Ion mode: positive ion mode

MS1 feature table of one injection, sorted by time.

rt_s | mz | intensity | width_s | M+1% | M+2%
7 | 245.883 | 5.6e0 | 8 | - | -
9 | 179.069 | 6.3e0 | 6 | - | -
9 | 497.732 | 3.4e0 | 6 | - | -
10 | 138.974 | 2.6e1 | 10 | - | -
11 | 236.930 | 1.1e1 | 5 | - | -
11 | 379.843 | 1.0e1 | 6 | - | -
12 | 382.837 | 1.7e1 | 13 | - | -
13 | 142.960 | 1.7e1 | 8 | - | -
13 | 159.970 | 1.2e1 | 7 | - | -
13 | 301.853 | 1.2e1 | 9 | - | -
13 | 411.766 | 7.6e0 | 6 | - | -
13 | 183.974 | 7.1e0 | 8 | - | -
13 | 119.955 | 6.1e0 | 10 | - | -
13 | 244.893 | 5.1e0 | 9 | - | -
14 | 155.003 | 1.5e1 | 10 | - | -
14 | 299.078 | 1.4e1 | 5 | - | -
15 | 135.970 | 6.2e0 | 12 | - | -
15 | 105.963 | 6.1e0 | 12 | - | -
15 | 467.719 | 4.1e0 | 7 | - | -
17 | 112.957 | 1.6e1 | 6 | - | -
17 | 385.844 | 1.4e1 | 10 | - | -
17 | 221.079 | 1.0e1 | 12 | - | -
17 | 291.813 | 9.1e0 | 10 | - | -
17 | 174.954 | 3.0e0 | 7 | - | -
18 | 101.506 | 1.2e1 | 5 | - | -
18 | 188.980 | 1.2e1 | 7 | - | -
18 | 149.022 | 5.1e0 | 9 | - | -
19 | 100.010 | 6.1e0 | 7 | - | -
19 | 127.966 | 5.1e0 | 6 | - | -
20 | 443.759 | 5.1e0 | 5 | - | -
20 | 494.734 | 5.1e0 | 10 | - | -
21 | 432.743 | 7.1e0 | 16 | - | -
21 | 171.980 | 7.0e0 | 9 | - | -
21 | 101.095 | 6.1e0 | 8 | - | -
21 | 211.429 | 6.1e0 | 8 | - | -
22 | 110.976 | 1.4e1 | 13 | - | -
22 | 339.810 | 8.6e0 | 14 | - | -
22 | 163.933 | 4.1e0 | 15 | - | -
22 | 287.840 | 4.1e0 | 5 | - | -
23 | 147.949 | 2.7e1 | 13 | - | -
23 | 342.799 | 6.1e0 | 7 | - | -
23 | 495.739 | 6.1e0 | 4 | - | -
25 | 298.085 | 1.5e1 | 8 | - | -
25 | 286.851 | 4.1e0 | 6 | - | -
27 | 185.987 | 2.2e1 | 24 | - | -
27 | 339.800 | 9.1e0 | 9 | - | -
27 | 155.962 | 6.1e0 | 7 | - | -
27 | 553.637 | 4.1e0 | 10 | - | -
28 | 117.933 | 1.6e1 | 19 | - | -
29 | 278.888 | 6.1e0 | 13 | - | -
29 | 344.825 | 5.1e0 | 8 | - | -
29 | 414.763 | 3.0e0 | 9 | - | -
30 | 161.968 | 1.5e1 | 10 | - | -
30 | 384.837 | 1.0e1 | 7 | - | -
30 | 109.966 | 9.1e0 | 9 | - | -
31 | 144.962 | 2.2e1 | 16 | - | -
31 | 116.957 | 1.5e1 | 19 | - | -
31 | 124.954 | 1.2e1 | 8 | - | -
31 | 163.967 | 1.0e1 | 10 | - | -
31 | 101.011 | 6.1e0 | 8 | - | -
32 | 179.071 | 1.1e1 | 12 | - | -
32 | 127.975 | 6.8e0 | 7 | - | -
32 | 194.942 | 3.0e0 | 8 | - | -
33 | 140.952 | 3.1e1 | 8 | - | -
33 | 133.973 | 1.1e1 | 17 | - | -
33 | 282.055 | 8.1e0 | 7 | - | -
33 | 208.945 | 5.1e0 | 7 | - | -
34 | 178.987 | 1.3e1 | 5 | - | -
34 | 362.813 | 5.1e0 | 10 | - | -
34 | 135.932 | 5.0e0 | 8 | - | -
35 | 117.959 | 3.1e1 | 14 | - | -
35 | 188.979 | 1.7e1 | 9 | - | -
35 | 382.830 | 1.3e1 | 10 | - | -
36 | 297.079 | 3.4e1 | 7 | - | -
36 | 138.973 | 2.0e1 | 7 | - | -
36 | 382.837 | 1.7e1 | 12 | - | -
36 | 223.063 | 1.4e1 | 9 | - | -
36 | 100.951 | 1.2e1 | 7 | - | -
36 | 112.954 | 1.1e1 | 14 | - | -
36 | 102.964 | 1.0e1 | 10 | - | -
36 | 128.028 | 7.9e0 | 6 | - | -
36 | 118.953 | 7.1e0 | 5 | - | -
36 | 105.962 | 6.1e0 | 12 | - | -
36 | 493.729 | 5.6e0 | 9 | - | -
36 | 460.726 | 5.1e0 | 6 | - | -
36 | 135.972 | 5.1e0 | 6 | - | -
38 | 298.081 | 1.9e1 | 6 | - | -
38 | 156.964 | 8.1e0 | 4 | - | -
38 | 102.089 | 5.1e0 | 8 | - | -
39 | 113.961 | 2.0e1 | 8 | - | -
39 | 116.953 | 1.8e1 | 7 | - | -
39 | 383.837 | 1.6e1 | 10 | - | -
45 | 170.067 | 3.3e1 | 4 | - | -
58 | 143.032 | 2.9e1 | 14 | - | -
58 | 399.142 | 2.5e1 | 12 | - | -
59 | 224.074 | 2.4e1 | 5 | - | -
60 | 247.039 | 3.1e1 | 9 | - | -
61 | 465.026 | 2.3e1 | 8 | - | -
61 | 715.976 | 1.4e1 | 7 | - | -
62 | 146.163 | 1.9e1 | 7 | - | -
63 | 140.993 | 2.7e1 | 6 | - | -
63 | 454.036 | 2.5e1 | 7 | - | -
64 | 469.010 | 2.8e1 | 7 | - | -
64 | 229.031 | 2.3e1 | 10 | - | -
64 | 475.050 | 1.9e1 | 8 | - | -
65 | 408.990 | 2.7e1 | 14 | - | -
65 | 343.971 | 1.6e1 | 5 | - | -
65 | 161.041 | 1.5e1 | 14 | - | -
66 | 386.016 | 2.6e1 | 7 | - | -
66 | 367.053 | 2.1e1 | 7 | - | -
66 | 263.085 | 1.8e1 | 9 | - | -
67 | 157.010 | 2.6e1 | 14 | - | -
68 | 363.003 | 2.0e1 | 8 | - | -
68 | 693.912 | 1.0e1 | 9 | - | -
69 | 579.105 | 3.2e1 | 8 | - | -
69 | 236.954 | 3.2e1 | 9 | - | -
69 | 130.088 | 1.7e1 | 7 | - | -
70 | 350.972 | 2.6e1 | 9 | - | -
70 | 172.974 | 1.9e1 | 5 | - | -
70 | 117.960 | 1.4e1 | 12 | - | -
71 | 140.997 | 2.9e1 | 7 | - | -
71 | 279.030 | 2.7e1 | 7 | - | -
71 | 195.929 | 1.4e1 | 11 | - | -
72 | 142.990 | 1.7e1 | 10 | - | -
73 | 298.008 | 2.4e1 | 9 | - | -
74 | 293.997 | 2.1e1 | 8 | - | -
74 | 515.964 | 1.7e1 | 13 | - | -
75 | 309.000 | 3.1e1 | 6 | - | -
75 | 304.145 | 2.5e1 | 10 | - | -
75 | 174.073 | 1.6e1 | 4 | - | -
75 | 282.052 | 1.4e1 | 10 | - | -
77 | 540.047 | 3.2e1 | 4 | - | -
77 | 571.959 | 3.2e1 | 6 | - | -
77 | 326.062 | 3.1e1 | 4 | - | -
77 | 440.078 | 2.8e1 | 5 | - | -
77 | 574.956 | 2.1e1 | 8 | - | -
77 | 336.018 | 1.8e1 | 7 | - | -
79 | 133.058 | 1.7e1 | 7 | - | -
80 | 734.039 | 3.1e1 | 4 | - | -
80 | 113.965 | 1.5e1 | 6 | - | -
81 | 243.973 | 3.0e1 | 13 | - | -
82 | 933.006 | 1.7e1 | 8 | - | -
82 | 578.909 | 9.1e0 | 5 | - | -
83 | 198.045 | 2.8e1 | 5 | - | -
83 | 406.994 | 1.7e1 | 8 | - | -
83 | 146.958 | 1.4e1 | 11 | - | -
83 | 245.970 | 9.1e0 | 7 | - | -
84 | 513.961 | 3.4e1 | 10 | - | -
85 | 297.084 | 3.4e1 | 13 | - | -
85 | 139.986 | 3.3e1 | 10 | - | -
85 | 115.039 | 1.6e1 | 14 | - | -
85 | 221.074 | 1.6e1 | 12 | - | -
85 | 144.979 | 1.5e1 | 7 | - | -
85 | 137.964 | 1.4e1 | 10 | - | -
86 | 140.953 | 1.5e1 | 13 | - | -
87 | 340.997 | 2.8e1 | 9 | - | -
87 | 100.960 | 2.0e1 | 16 | - | -
88 | 195.929 | 2.1e1 | 22 | - | -
88 | 148.061 | 2.0e1 | 14 | - | -
88 | 157.009 | 1.9e1 | 7 | - | -
89 | 281.049 | 3.0e1 | 27 | - | -
89 | 155.973 | 1.9e1 | 4 | - | -
89 | 587.105 | 1.5e1 | 10 | - | -
90 | 117.959 | 2.4e1 | 12 | - | -
90 | 305.965 | 1.7e1 | 5 | - | -
90 | 613.157 | 1.4e1 | 5 | - | -
91 | 291.964 | 3.2e1 | 7 | - | -
91 | 454.993 | 2.7e1 | 12 | - | -
91 | 513.967 | 2.2e1 | 6 | - | -
91 | 342.102 | 8.1e0 | 9 | - | -
92 | 490.960 | 2.4e1 | 7 | - | -
92 | 453.012 | 1.6e1 | 10 | - | -
92 | 436.130 | 1.5e1 | 10 | - | -
92 | 721.003 | 1.5e1 | 10 | - | -
92 | 138.999 | 1.4e1 | 8 | - | -
92 | 813.886 | 1.1e1 | 7 | - | -
93 | 248.029 | 3.2e1 | 4 | - | -
93 | 253.960 | 2.8e1 | 7 | - | -
93 | 591.953 | 2.6e1 | 9 | - | -
93 | 340.080 | 2.5e1 | 6 | - | -
93 | 701.008 | 2.1e1 | 10 | - | -
94 | 132.048 | 3.4e1 | 5 | - | -
94 | 416.014 | 3.2e1 | 7 | - | -
94 | 464.962 | 3.0e1 | 9 | - | -
94 | 129.033 | 2.7e1 | 3 | - | -
94 | 463.958 | 2.6e1 | 8 | - | -
94 | 114.038 | 2.2e1 | 7 | - | -
94 | 127.039 | 1.8e1 | 11 | - | -
94 | 229.158 | 1.1e1 | 6 | - | -
95 | 103.965 | 1.1e1 | 12 | - | -
96 | 130.966 | 1.9e1 | 11 | - | -
96 | 157.013 | 1.3e1 | 7 | - | -
97 | 380.828 | 1.2e1 | 7 | - | -
97 | 155.970 | 1.1e1 | 11 | - | -
98 | 382.845 | 1.1e1 | 5 | - | -
98 | 102.966 | 6.1e0 | 9 | - | -
99 | 113.962 | 1.5e1 | 5 | - | -
100 | 503.111 | 1.4e1 | 10 | - | -
100 | 261.058 | 1.3e1 | 8 | - | -
100 | 128.032 | 8.1e0 | 8 | - | -
101 | 285.940 | 3.1e1 | 5 | - | -
101 | 189.037 | 2.6e1 | 7 | - | -
102 | 296.996 | 1.4e1 | 11 | - | -
102 | 116.953 | 1.3e1 | 5 | - | -
102 | 221.083 | 1.3e1 | 7 | - | -
102 | 203.054 | 1.2e1 | 9 | - | -
102 | 304.151 | 7.2e0 | 6 | - | -
103 | 169.972 | 3.2e1 | 6 | - | -
103 | 453.839 | 1.0e1 | 7 | - | -
104 | 236.947 | 1.7e1 | 9 | - | -
104 | 161.972 | 1.4e1 | 10 | - | -
104 | 153.128 | 8.1e0 | 13 | - | -
106 | 114.960 | 2.4e1 | 14 | - | -
106 | 147.946 | 2.2e1 | 11 | - | -
106 | 282.045 | 1.0e1 | 7 | - | -
107 | 380.842 | 1.0e1 | 5 | - | -
108 | 142.993 | 3.4e1 | 17 | - | -
108 | 195.928 | 1.7e1 | 10 | - | -
109 | 128.953 | 1.8e1 | 20 | - | -
109 | 108.964 | 1.0e1 | 8 | - | -
110 | 281.050 | 2.6e1 | 23 | - | -
110 | 137.964 | 2.5e1 | 17 | - | -
111 | 115.040 | 1.7e1 | 13 | - | -
111 | 100.960 | 1.5e1 | 11 | - | -
111 | 113.964 | 1.3e1 | 10 | - | -
111 | 104.104 | 1.1e1 | 6 | - | -
112 | 127.037 | 1.2e1 | 14 | - | -
113 | 223.063 | 2.0e1 | 8 | - | -
113 | 410.132 | 1.5e1 | 6 | - | -
114 | 357.068 | 2.7e1 | 4 | - | -
114 | 369.020 | 1.4e1 | 6 | - | -
115 | 142.989 | 3.3e1 | 41 | - | -
115 | 175.114 | 2.1e1 | 21 | - | -
115 | 568.069 | 1.4e1 | 5 | - | -
117 | 182.961 | 1.8e1 | 6 | - | -
119 | 267.898 | 3.3e1 | 6 | - | -
119 | 139.985 | 3.1e1 | 9 | - | -
119 | 384.833 | 1.1e1 | 6 | - | -
120 | 126.967 | 8.1e0 | 7 | - | -
122 | 355.073 | 1.8e1 | 10 | - | -
122 | 187.986 | 1.4e1 | 9 | - | -
122 | 101.504 | 1.3e1 | 11 | - | -
122 | 485.104 | 1.2e1 | 10 | - | -
122 | 377.857 | 1.1e1 | 7 | - | -
123 | 223.067 | 1.7e1 | 8 | - | -
124 | 113.964 | 2.4e1 | 8 | - | -
124 | 196.052 | 1.4e1 | 7 | - | -
124 | 118.965 | 1.0e1 | 7 | - | -
124 | 116.952 | 9.1e0 | 11 | - | -
125 | 100.954 | 1.2e1 | 7 | - | -
128 | 919.285 | 1.4e1 | 9 | - | -
128 | 128.029 | 7.6e0 | 11 | - | -
129 | 380.840 | 1.5e1 | 8 | - | -
129 | 109.968 | 9.8e0 | 7 | - | -
130 | 135.970 | 1.4e1 | 24 | - | -
130 | 105.962 | 4.1e0 | 6 | - | -
131 | 130.967 | 3.0e1 | 23 | - | -
131 | 113.961 | 2.5e1 | 8 | - | -
131 | 108.961 | 1.3e1 | 18 | - | -
131 | 385.829 | 1.2e1 | 7 | - | -
131 | 103.962 | 1.1e1 | 36 | - | -
131 | 153.126 | 7.7e0 | 15 | - | -
132 | 182.960 | 2.4e1 | 9 | - | -
132 | 378.836 | 1.1e1 | 10 | - | -
132 | 267.901 | 1.1e1 | 14 | - | -
132 | 385.839 | 9.1e0 | 9 | - | -
133 | 383.839 | 1.5e1 | 14 | - | -
133 | 614.153 | 1.4e1 | 5 | - | -
133 | 124.959 | 1.1e1 | 24 | - | -
133 | 102.960 | 7.0e0 | 12 | - | -
133 | 381.085 | 4.1e0 | 6 | - | -
134 | 299.071 | 1.1e1 | 13 | - | -
134 | 149.936 | 8.1e0 | 10 | - | -
135 | 137.963 | 3.0e1 | 13 | - | -
135 | 125.965 | 2.7e1 | 48 | - | -
135 | 127.039 | 1.1e1 | 6 | - | -
135 | 147.072 | 1.1e1 | 8 | - | -
136 | 155.001 | 1.6e1 | 19 | - | -
136 | 145.051 | 1.5e1 | 8 | - | -
136 | 236.943 | 8.2e0 | 15 | - | -
137 | 103.959 | 7.1e0 | 9 | - | -
138 | 314.550 | 2.9e1 | 4 | - | -
138 | 100.973 | 8.1e0 | 5 | - | -
139 | 101.009 | 2.3e1 | 19 | - | -
139 | 469.132 | 1.7e1 | 9 | - | -
139 | 251.001 | 1.3e1 | 9 | - | -
140 | 110.977 | 1.1e1 | 7 | - | -
140 | 300.859 | 9.1e0 | 8 | - | -
141 | 297.083 | 3.1e1 | 15 | - | -
141 | 133.972 | 2.1e1 | 11 | - | -
141 | 615.165 | 7.1e0 | 7 | - | -
142 | 281.047 | 2.0e1 | 6 | - | -
142 | 313.897 | 1.1e1 | 6 | - | -
144 | 175.115 | 2.0e1 | 8 | - | -
145 | 147.943 | 2.8e1 | 6 | - | -
146 | 386.845 | 1.4e1 | 8 | - | -
147 | 101.508 | 2.2e1 | 10 | - | -
147 | 380.839 | 1.7e1 | 11 | - | -
148 | 182.961 | 2.7e1 | 30 | - | -
148 | 124.958 | 1.2e1 | 7 | - | -
149 | 135.971 | 1.7e1 | 4 | - | -
149 | 195.935 | 1.4e1 | 9 | - | -
149 | 126.970 | 1.2e1 | 18 | - | -
149 | 109.971 | 8.8e0 | 15 | - | -
150 | 125.960 | 2.4e1 | 9 | - | -
150 | 145.048 | 1.2e1 | 12 | - | -
150 | 118.958 | 7.1e0 | 6 | - | -
151 | 101.009 | 2.1e1 | 11 | - | -
151 | 184.920 | 5.1e0 | 5 | - | -
152 | 176.967 | 1.7e1 | 6 | - | -
153 | 320.131 | 1.1e1 | 11 | - | -
153 | 158.007 | 9.3e0 | 15 | - | -
154 | 223.988 | 1.2e1 | 11 | - | -
155 | 185.984 | 2.1e1 | 8 | - | -
155 | 380.834 | 1.6e1 | 8 | - | -
155 | 124.954 | 1.4e1 | 8 | - | -
156 | 302.843 | 1.2e1 | 8 | - | -
156 | 113.938 | 1.2e1 | 10 | - | -
157 | 114.969 | 2.3e1 | 12 | - | -
157 | 267.899 | 1.5e1 | 15 | - | -
157 | 188.978 | 8.9e0 | 15 | - | -
158 | 358.091 | 3.3e1 | 9 | - | -
158 | 112.074 | 1.5e1 | 4 | - | -
158 | 323.560 | 1.5e1 | 8 | - | -
158 | 128.032 | 6.9e0 | 10 | - | -
159 | 381.838 | 8.7e0 | 5 | - | -
160 | 382.838 | 1.9e1 | 11 | - | -
160 | 221.089 | 1.2e1 | 9 | - | -
160 | 153.123 | 1.1e1 | 14 | - | -
161 | 100.959 | 2.0e1 | 35 | - | -
161 | 109.967 | 1.3e1 | 15 | - | -
161 | 188.971 | 6.1e0 | 12 | - | -
162 | 159.966 | 1.4e1 | 11 | - | -
162 | 110.974 | 1.3e1 | 19 | - | -
162 | 300.856 | 1.2e1 | 8 | - | -
162 | 377.839 | 1.1e1 | 11 | - | -
163 | 384.839 | 1.9e1 | 13 | - | -
163 | 135.969 | 1.6e1 | 13 | - | -
164 | 147.952 | 2.0e1 | 12 | - | -
164 | 378.840 | 1.0e1 | 4 | - | -
165 | 114.962 | 2.4e1 | 6 | - | -
166 | 239.979 | 2.6e1 | 5 | - | -
166 | 302.847 | 9.6e0 | 7 | - | -
166 | 299.875 | 6.1e0 | 6 | - | -
167 | 156.987 | 2.1e1 | 7 | - | -
167 | 281.047 | 1.9e1 | 6 | - | -
167 | 385.840 | 1.5e1 | 8 | - | -
168 | 111.017 | 2.6e1 | 6 | - | -
168 | 155.003 | 1.4e1 | 9 | - | -
169 | 380.838 | 1.6e1 | 19 | - | -
169 | 108.513 | 8.1e0 | 8 | - | -
170 | 108.960 | 1.8e1 | 32 | - | -
170 | 144.963 | 1.5e1 | 7 | - | -
171 | 158.000 | 1.6e1 | 9 | - | -
171 | 307.575 | 1.1e1 | 6 | - | -
171 | 299.071 | 6.1e0 | 10 | - | -
174 | 126.963 | 1.3e1 | 7 | - | -
174 | 102.505 | 9.1e0 | 16 | - | -
175 | 178.986 | 2.1e1 | 10 | - | -
175 | 130.050 | 1.3e1 | 7 | - | -
175 | 119.956 | 1.1e1 | 10 | - | -
176 | 182.962 | 2.3e1 | 12 | - | -
176 | 377.852 | 1.2e1 | 13 | - | -
176 | 613.152 | 1.0e1 | 9 | - | -
176 | 112.953 | 8.1e0 | 7 | - | -
177 | 128.952 | 2.5e1 | 54 | - | -
177 | 110.979 | 8.6e0 | 14 | - | -
179 | 282.038 | 1.5e1 | 5 | - | -
179 | 126.968 | 1.3e1 | 4 | - | -
181 | 159.967 | 2.5e1 | 6 | - | -
181 | 365.577 | 1.7e1 | 7 | - | -
181 | 155.002 | 1.4e1 | 17 | - | -
181 | 730.162 | 1.1e1 | 11 | - | -
181 | 371.019 | 9.1e0 | 7 | - | -
182 | 307.074 | 3.2e1 | 14 | - | -
182 | 383.839 | 2.0e1 | 5 | - | -
182 | 223.062 | 1.1e1 | 13 | - | -
183 | 385.833 | 1.5e1 | 10 | - | -
183 | 118.961 | 9.1e0 | 11 | - | -
184 | 125.963 | 3.0e1 | 43 | - | -
184 | 308.083 | 2.7e1 | 6 | - | -
184 | 185.929 | 1.7e1 | 5 | - | -
184 | 313.900 | 1.6e1 | 16 | - | -
184 | 184.921 | 1.4e1 | 11 | - | -
184 | 100.956 | 1.4e1 | 7 | - | -
184 | 153.962 | 1.2e1 | 12 | - | -
184 | 103.961 | 1.1e1 | 19 | - | -
185 | 186.987 | 2.9e1 | 8 | - | -
185 | 182.960 | 2.4e1 | 11 | - | -
185 | 323.063 | 2.2e1 | 24 | - | -
186 | 142.990 | 2.9e1 | 18 | - | -
186 | 187.922 | 1.7e1 | 6 | - | -
186 | 109.969 | 1.3e1 | 15 | - | -
186 | 102.507 | 1.2e1 | 11 | - | -
186 | 130.046 | 9.8e0 | 7 | - | -
186 | 486.718 | 9.1e0 | 7 | - | -
187 | 135.965 | 1.5e1 | 5 | - | -
187 | 380.845 | 1.3e1 | 9 | - | -
187 | 146.955 | 1.1e1 | 12 | - | -
187 | 181.927 | 5.2e0 | 8 | - | -
